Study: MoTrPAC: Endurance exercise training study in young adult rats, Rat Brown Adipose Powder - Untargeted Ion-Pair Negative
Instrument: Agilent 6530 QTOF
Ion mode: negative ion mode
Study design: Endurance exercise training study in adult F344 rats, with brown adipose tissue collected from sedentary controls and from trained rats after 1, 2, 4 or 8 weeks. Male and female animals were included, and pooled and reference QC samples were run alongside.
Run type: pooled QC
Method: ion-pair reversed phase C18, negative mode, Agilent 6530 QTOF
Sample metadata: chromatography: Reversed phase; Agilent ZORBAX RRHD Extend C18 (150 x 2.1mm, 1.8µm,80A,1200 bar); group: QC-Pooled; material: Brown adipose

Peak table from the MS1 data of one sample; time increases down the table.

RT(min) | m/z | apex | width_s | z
0.17 | 674.944 | 2.2e3 | 51 | -
0.24 | 327.037 | 2.2e3 | 51 | -
0.34 | 382.984 | 2.3e3 | 50 | -
0.42 | 368.915 | 3.0e3 | 15 | -
0.46 | 658.939 | 2.2e3 | 10 | -
0.47 | 494.932 | 2.2e3 | 10 | -
0.61 | 370.918 | 2.4e3 | 32 | -
0.69 | 658.931 | 2.5e3 | 13 | -
0.72 | 358.964 | 2.5e3 | 46 | -
0.74 | 492.948 | 3.0e3 | 31 | -
0.76 | 410.937 | 2.5e3 | 16 | -
0.81 | 117.929 | 2.6e3 | 23 | -
0.84 | 554.880 | 2.5e3 | 35 | -
0.86 | 562.985 | 3.1e3 | 11 | -
0.94 | 99.926 | 2.2e3 | 10 | -
0.96 | 216.854 | 6.0e3 | 16 | -
0.96 | 130.945 | 2.7e3 | 17 | -
1.02 | 1188.930 | 9.0e3 | 7 | -
1.02 | 1130.957 | 6.2e3 | 9 | -
1.02 | 1112.975 | 5.8e3 | 4 | -
1.04 | 650.041 | 1.0e4 | 8 | -
1.05 | 726.025 | 1.0e4 | 7 | -
1.05 | 980.059 | 1.0e4 | 5 | -
1.05 | 1034.946 | 9.9e3 | 5 | -
1.05 | 1020.967 | 9.6e3 | 4 | -
1.05 | 772.949 | 9.3e3 | 5 | -
1.05 | 496.979 | 9.1e3 | 5 | -
1.05 | 1198.954 | 8.7e3 | 5 | -
1.05 | 921.990 | 8.5e3 | 4 | -
1.05 | 383.021 | 7.6e3 | 8 | -
1.05 | 592.961 | 5.6e3 | 5 | -
1.07 | 1116.952 | 9.8e3 | 5 | 1
1.07 | 952.939 | 9.3e3 | 5 | -
1.07 | 676.966 | 8.9e3 | 7 | -
1.07 | 1132.934 | 6.8e3 | 5 | -
1.07 | 1036.944 | 6.7e3 | 5 | -
1.07 | 870.932 | 5.6e3 | 4 | -
1.07 | 1134.929 | 3.7e3 | 5 | -
1.07 | 1022.973 | 3.5e3 | 5 | -
1.09 | 254.980 | 8.7e3 | 5 | -
1.09 | 765.996 | 6.3e3 | 7 | -
1.09 | 495.983 | 4.9e3 | 4 | -
1.09 | 1081.974 | 4.4e3 | 5 | 1
1.09 | 634.934 | 4.0e3 | 4 | -
1.09 | 1126.973 | 3.5e3 | 4 | -
1.10 | 1186.874 | 1.1e4 | 4 | -
1.10 | 646.906 | 1.0e4 | 4 | -
1.10 | 828.892 | 1.0e4 | 4 | -
1.10 | 700.962 | 9.0e3 | 9 | -
1.10 | 1108.994 | 8.6e3 | 5 | -
1.10 | 896.925 | 8.5e3 | 4 | -
1.10 | 1188.871 | 8.1e3 | 4 | -
1.10 | 452.942 | 8.0e3 | 5 | -
1.10 | 924.876 | 8.0e3 | 4 | -
1.10 | 1107.996 | 7.4e3 | 5 | -
1.10 | 1097.953 | 6.9e3 | 6 | 1
1.10 | 1158.931 | 6.6e3 | 8 | -
1.10 | 1089.960 | 6.5e3 | 9 | -
1.10 | 1180.957 | 6.2e3 | 7 | 1
1.10 | 1106.863 | 6.1e3 | 4 | -
1.10 | 1196.934 | 6.0e3 | 7 | -
1.10 | 864.977 | 5.7e3 | 5 | -
1.10 | 1131.960 | 5.1e3 | 9 | -
1.10 | 1000.964 | 4.8e3 | 5 | -
1.10 | 1179.955 | 4.6e3 | 5 | -
1.10 | 744.887 | 4.5e3 | 4 | -
1.10 | 1092.892 | 4.3e3 | 4 | -
1.10 | 685.068 | 4.0e3 | 4 | -
1.10 | 1010.884 | 3.6e3 | 4 | -
1.10 | 767.075 | 3.5e3 | 4 | -
1.10 | 1123.465 | 3.3e3 | 7 | -
1.10 | 983.985 | 3.1e3 | 5 | -
1.12 | 893.040 | 1.0e4 | 5 | -
1.12 | 1089.933 | 5.5e3 | 7 | -
1.12 | 963.034 | 2.9e3 | 5 | -
1.19 | 234.976 | 9.3e3 | 3 | -
1.19 | 116.929 | 6.8e3 | 5 | -
1.22 | 74.026 | 4.3e3 | 4 | -
1.22 | 284.099 | 3.7e3 | 3 | -
1.24 | 361.138 | 1.0e4 | 4 | -
1.24 | 150.079 | 9.1e3 | 4 | -
1.24 | 573.222 | 7.9e3 | 4 | -
1.24 | 471.152 | 7.4e3 | 3 | -
1.24 | 271.004 | 7.0e3 | 8 | -
1.24 | 345.143 | 6.6e3 | 3 | -
1.24 | 375.154 | 4.7e3 | 4 | -
1.24 | 127.052 | 4.4e3 | 4 | -
1.24 | 286.978 | 2.6e3 | 7 | -
1.25 | 535.142 | 1.0e4 | 4 | -
1.25 | 721.179 | 8.0e3 | 4 | -
1.25 | 846.193 | 7.4e3 | 3 | -
1.25 | 1096.221 | 6.9e3 | 4 | -
1.27 | 616.130 | 9.2e3 | 4 | -
1.27 | 714.108 | 8.8e3 | 4 | -
1.27 | 1140.267 | 5.8e3 | 4 | 1
1.27 | 521.033 | 3.5e3 | 4 | -
1.27 | 361.093 | 2.4e3 | 6 | -
1.29 | 786.120 | 8.9e3 | 4 | -
1.29 | 720.162 | 6.5e3 | 3 | -
1.29 | 339.063 | 4.8e3 | 6 | -
